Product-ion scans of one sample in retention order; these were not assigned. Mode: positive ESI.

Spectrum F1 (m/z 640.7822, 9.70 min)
peakList <- data.frame(mz = c(117.092, 244.163, 267.175, 389.255, 409.273, 438.292, 447.303, 525.355, 637.445, 637.758, 638.094, 638.430, 638.769, 639.094),
  I = c(15, 8, 10, 9, 10, 16, 8, 8, 9, 9, 88, 100, 58, 38))

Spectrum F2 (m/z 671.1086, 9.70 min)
peakList <- data.frame(mz = c(158.966, 184.888, 226.952, 362.929, 647.433, 647.777, 648.110, 648.447, 648.782, 649.113, 649.442, 649.779, 667.451, 669.433),
  I = c(8, 4, 9, 5, 12, 21, 100, 89, 64, 25, 11, 7, 7, 24))

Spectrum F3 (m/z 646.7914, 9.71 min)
peakList <- data.frame(mz = c(81.032, 99.082, 117.092, 186.126, 247.830, 267.174, 337.107, 389.254, 409.260, 447.291, 467.299, 621.419, 641.130, 646.798),
  I = c(20, 32, 45, 28, 23, 30, 100, 29, 32, 28, 25, 27, 22, 28))

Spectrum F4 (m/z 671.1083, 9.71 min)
peakList <- data.frame(mz = c(87.045, 226.948, 362.923, 647.443, 647.791, 648.111, 648.445, 648.597, 648.784, 648.890, 649.116, 649.448, 668.112, 669.437),
  I = c(6, 4, 7, 13, 10, 100, 96, 4, 72, 3, 37, 14, 4, 24))

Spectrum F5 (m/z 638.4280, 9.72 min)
peakList <- data.frame(mz = c(99.082, 117.093, 158.967, 226.952, 228.820, 247.835, 313.200, 362.930, 389.252, 409.270, 438.289, 467.815, 505.335, 638.431),
  I = c(10, 16, 18, 30, 11, 13, 10, 10, 13, 9, 13, 12, 10, 100))

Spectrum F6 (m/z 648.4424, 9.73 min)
peakList <- data.frame(mz = c(117.091, 186.123, 215.149, 247.833, 267.180, 337.104, 338.109, 389.251, 447.296, 467.308, 563.371, 621.422, 646.454, 648.444),
  I = c(1, 1, 1, 1, 1, 3, 1, 1, 1, 1, 1, 1, 1, 100))

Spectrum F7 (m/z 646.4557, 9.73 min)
peakList <- data.frame(mz = c(117.091, 186.124, 215.143, 302.206, 305.872, 325.218, 331.212, 337.103, 389.253, 447.298, 505.340, 525.354, 563.376, 621.424),
  I = c(86, 48, 69, 40, 49, 51, 49, 100, 51, 75, 57, 43, 39, 57))

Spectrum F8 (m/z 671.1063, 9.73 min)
peakList <- data.frame(mz = c(226.952, 647.426, 647.770, 648.108, 648.443, 648.680, 648.778, 649.113, 649.448, 669.429),
  I = c(6, 4, 6, 100, 93, 3, 58, 19, 10, 15))

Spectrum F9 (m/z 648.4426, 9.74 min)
peakList <- data.frame(mz = c(117.091, 186.124, 247.832, 267.179, 273.187, 337.106, 447.296, 505.330, 563.380, 621.420, 646.457, 646.794, 648.444),
  I = c(1, 1, 1, 1, 1, 2, 1, 1, 1, 1, 1, 1, 100))

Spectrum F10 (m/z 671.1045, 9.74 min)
peakList <- data.frame(mz = c(647.441, 647.766, 648.110, 648.443, 648.777, 649.116, 649.438, 667.451, 669.430),
  I = c(8, 4, 100, 83, 51, 24, 9, 5, 19))

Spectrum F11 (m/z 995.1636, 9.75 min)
peakList <- data.frame(mz = c(226.950, 337.103, 430.909, 959.667, 960.051, 960.146, 960.669, 961.051, 961.171, 961.668, 962.169, 962.684, 963.166),
  I = c(18, 7, 4, 4, 3, 6, 100, 4, 93, 57, 24, 10, 4))

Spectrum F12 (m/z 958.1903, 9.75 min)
peakList <- data.frame(mz = c(117.092, 175.136, 226.954, 389.258, 447.292, 505.341, 563.379, 621.425, 679.464, 738.505, 795.547, 796.549, 853.604, 958.191),
  I = c(23, 22, 30, 25, 42, 21, 54, 28, 40, 22, 38, 16, 16, 100))

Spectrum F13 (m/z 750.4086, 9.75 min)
peakList <- data.frame(mz = c(226.951, 331.150, 387.215, 653.312, 693.349, 694.350, 695.354, 709.382, 710.389, 711.379, 712.379, 713.399, 747.483, 748.507),
  I = c(9, 5, 5, 5, 20, 9, 10, 100, 31, 41, 13, 6, 11, 8))

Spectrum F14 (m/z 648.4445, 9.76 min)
peakList <- data.frame(mz = c(186.126, 233.178, 244.166, 247.831, 267.177, 337.106, 389.256, 447.295, 621.420, 646.452, 646.792, 648.446),
  I = c(1, 1, 1, 1, 1, 2, 1, 1, 1, 1, 1, 100))

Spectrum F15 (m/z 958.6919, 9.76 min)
peakList <- data.frame(mz = c(226.953, 331.206, 389.253, 447.294, 505.341, 563.377, 621.412, 679.458, 680.466, 738.512, 795.546, 853.599, 911.632, 958.692),
  I = c(30, 23, 24, 43, 22, 24, 27, 27, 19, 18, 22, 28, 32, 100))

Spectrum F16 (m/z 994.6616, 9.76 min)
peakList <- data.frame(mz = c(158.967, 226.950, 337.107, 430.912, 959.641, 960.142, 960.666, 961.048, 961.171, 961.677, 962.176, 962.680, 990.682, 994.658),
  I = c(5, 9, 6, 4, 6, 5, 100, 4, 96, 51, 33, 8, 5, 4))

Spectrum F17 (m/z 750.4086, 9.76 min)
peakList <- data.frame(mz = c(90.979, 226.954, 487.185, 653.323, 693.352, 694.362, 709.279, 709.383, 709.611, 710.389, 711.313, 711.381, 712.389, 747.483),
  I = c(6, 13, 6, 5, 20, 5, 5, 100, 5, 42, 7, 46, 28, 7))

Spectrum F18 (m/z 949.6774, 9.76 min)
peakList <- data.frame(mz = c(81.034, 117.091, 226.954, 244.163, 331.230, 360.253, 563.378, 679.462, 737.522, 945.647, 946.146, 946.646, 947.136, 947.639),
  I = c(9, 10, 16, 10, 10, 12, 13, 15, 9, 100, 99, 42, 23, 18))

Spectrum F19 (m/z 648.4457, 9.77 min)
peakList <- data.frame(mz = c(186.125, 215.143, 247.832, 267.177, 337.106, 389.254, 447.294, 621.422, 646.455, 646.793, 648.445),
  I = c(1, 1, 1, 1, 2, 1, 1, 1, 1, 1, 100))

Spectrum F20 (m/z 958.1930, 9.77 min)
peakList <- data.frame(mz = c(226.955, 447.292, 505.339, 563.384, 621.423, 622.424, 679.460, 680.460, 737.499, 738.506, 795.548, 853.589, 937.637, 958.197),
  I = c(20, 20, 25, 21, 23, 14, 29, 15, 38, 17, 32, 22, 17, 100))

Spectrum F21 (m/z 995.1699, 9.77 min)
peakList <- data.frame(mz = c(226.951, 243.938, 337.103, 959.656, 960.157, 960.458, 960.668, 961.174, 961.671, 962.166, 962.672, 995.164),
  I = c(10, 3, 6, 6, 10, 3, 83, 100, 53, 18, 9, 6))

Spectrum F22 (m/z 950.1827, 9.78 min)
peakList <- data.frame(mz = c(101.098, 117.092, 244.168, 273.187, 302.204, 563.376, 679.468, 737.504, 795.555, 945.645, 946.148, 946.650, 947.160, 947.647),
  I = c(22, 23, 25, 19, 29, 22, 27, 18, 18, 58, 100, 61, 40, 19))

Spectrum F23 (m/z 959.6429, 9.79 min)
peakList <- data.frame(mz = c(175.132, 226.954, 389.255, 505.331, 621.415, 679.467, 737.516, 738.511, 795.542, 937.140, 957.165, 957.671, 958.011, 959.647),
  I = c(5, 5, 5, 6, 7, 7, 5, 4, 5, 8, 7, 7, 4, 100))

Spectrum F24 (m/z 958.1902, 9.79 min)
peakList <- data.frame(mz = c(226.953, 389.253, 505.340, 563.379, 621.419, 679.466, 737.503, 795.546, 796.539, 853.599, 854.593, 936.657, 937.144, 958.186),
  I = c(51, 36, 36, 50, 31, 31, 54, 48, 33, 52, 30, 32, 39, 100))

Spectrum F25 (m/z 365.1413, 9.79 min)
peakList <- data.frame(mz = c(90.977, 135.083, 158.964, 167.218, 184.892, 226.736, 226.895, 226.953, 233.279, 243.099, 306.116, 363.217, 363.248, 365.137),
  I = c(7, 1, 9, 1, 1, 1, 1, 12, 1, 1, 1, 1, 4, 100))

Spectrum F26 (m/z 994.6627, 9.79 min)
peakList <- data.frame(mz = c(158.961, 226.955, 337.107, 959.657, 960.152, 960.323, 960.669, 961.166, 961.294, 961.672, 962.173, 962.669, 990.674, 994.663),
  I = c(4, 11, 4, 11, 12, 4, 92, 100, 4, 58, 27, 6, 6, 5))

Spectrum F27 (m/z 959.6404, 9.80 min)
peakList <- data.frame(mz = c(226.953, 389.256, 447.290, 563.379, 679.460, 737.511, 795.545, 853.589, 911.636, 936.640, 937.145, 957.164, 957.663, 959.646),
  I = c(6, 4, 5, 5, 4, 6, 4, 5, 4, 7, 13, 7, 8, 100))

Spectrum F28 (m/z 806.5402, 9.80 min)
peakList <- data.frame(mz = c(90.979, 226.951, 362.927, 430.912, 782.874, 783.542, 783.874, 784.212, 784.547, 784.883, 802.550, 802.869, 803.214, 803.560),
  I = c(7, 36, 9, 10, 5, 72, 100, 68, 43, 22, 7, 9, 8, 10))

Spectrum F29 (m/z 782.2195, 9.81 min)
peakList <- data.frame(mz = c(158.964, 226.952, 325.223, 363.915, 380.252, 389.245, 409.268, 438.286, 496.330, 525.354, 554.379, 679.464, 778.691, 779.521),
  I = c(49, 61, 53, 70, 56, 100, 57, 93, 83, 64, 66, 81, 55, 64))

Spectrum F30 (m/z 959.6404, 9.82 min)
peakList <- data.frame(mz = c(87.045, 226.953, 447.289, 505.335, 621.426, 679.462, 737.492, 795.544, 936.636, 937.139, 957.161, 957.322, 957.668, 959.644),
  I = c(4, 3, 3, 3, 3, 3, 3, 2, 6, 5, 4, 2, 8, 100))

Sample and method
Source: Homo sapiens
Acquired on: maXis
This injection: material: feces
Data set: Danone fermentation study
